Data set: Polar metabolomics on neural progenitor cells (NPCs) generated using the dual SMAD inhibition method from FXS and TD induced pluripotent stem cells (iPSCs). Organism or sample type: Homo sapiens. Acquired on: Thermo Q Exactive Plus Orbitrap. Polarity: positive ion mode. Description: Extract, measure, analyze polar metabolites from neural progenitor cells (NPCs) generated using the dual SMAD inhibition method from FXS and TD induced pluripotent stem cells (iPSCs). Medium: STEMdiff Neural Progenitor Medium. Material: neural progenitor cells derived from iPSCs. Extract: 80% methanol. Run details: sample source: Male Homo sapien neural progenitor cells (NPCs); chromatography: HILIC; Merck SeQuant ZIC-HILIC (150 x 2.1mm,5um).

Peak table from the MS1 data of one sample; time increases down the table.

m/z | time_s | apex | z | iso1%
171.078 | 224 | 7.0e4 | - | -
277.180 | 224 | 4.8e4 | - | -
275.175 | 224 | 4.6e4 | - | -
78.956 | 224 | 4.0e4 | - | -
118.069 | 225 | 6.4e4 | - | -
171.157 | 225 | 4.5e4 | - | -
164.107 | 225 | 4.0e4 | - | -
209.154 | 227 | 4.5e4 | - | -
165.091 | 227 | 3.9e4 | - | -
94.066 | 228 | 8.8e4 | - | -
122.060 | 228 | 8.5e4 | - | -
170.092 | 228 | 6.1e4 | - | -
116.062 | 228 | 5.7e4 | - | -
142.098 | 228 | 5.3e4 | - | -
171.138 | 228 | 4.8e4 | - | -
277.128 | 228 | 4.1e4 | - | -
398.232 | 230 | 2.3e5 | - | -
550.628 | 230 | 6.0e4 | - | -
377.229 | 230 | 5.8e4 | - | -
173.128 | 231 | 4.9e4 | - | -
269.211 | 233 | 6.5e4 | - | -
327.078 | 233 | 4.4e4 | - | -
251.089 | 233 | 3.9e4 | - | -
128.954 | 234 | 4.7e5 | - | -
150.112 | 234 | 1.2e5 | - | -
254.102 | 234 | 7.1e4 | - | -
312.130 | 234 | 5.1e4 | - | -
171.141 | 234 | 5.1e4 | - | -
138.091 | 234 | 4.9e4 | - | -
664.457 | 234 | 4.6e4 | - | -
168.102 | 234 | 4.0e4 | - | -
228.123 | 234 | 3.8e4 | - | -
110.072 | 235 | 5.6e5 | - | -
146.980 | 235 | 5.1e5 | - | -
140.082 | 235 | 4.5e5 | - | -
115.087 | 235 | 4.1e5 | - | -
99.056 | 235 | 3.5e5 | - | -
87.092 | 235 | 2.9e5 | - | -
71.074 | 235 | 2.4e5 | - | -
149.082 | 235 | 2.4e5 | - | -
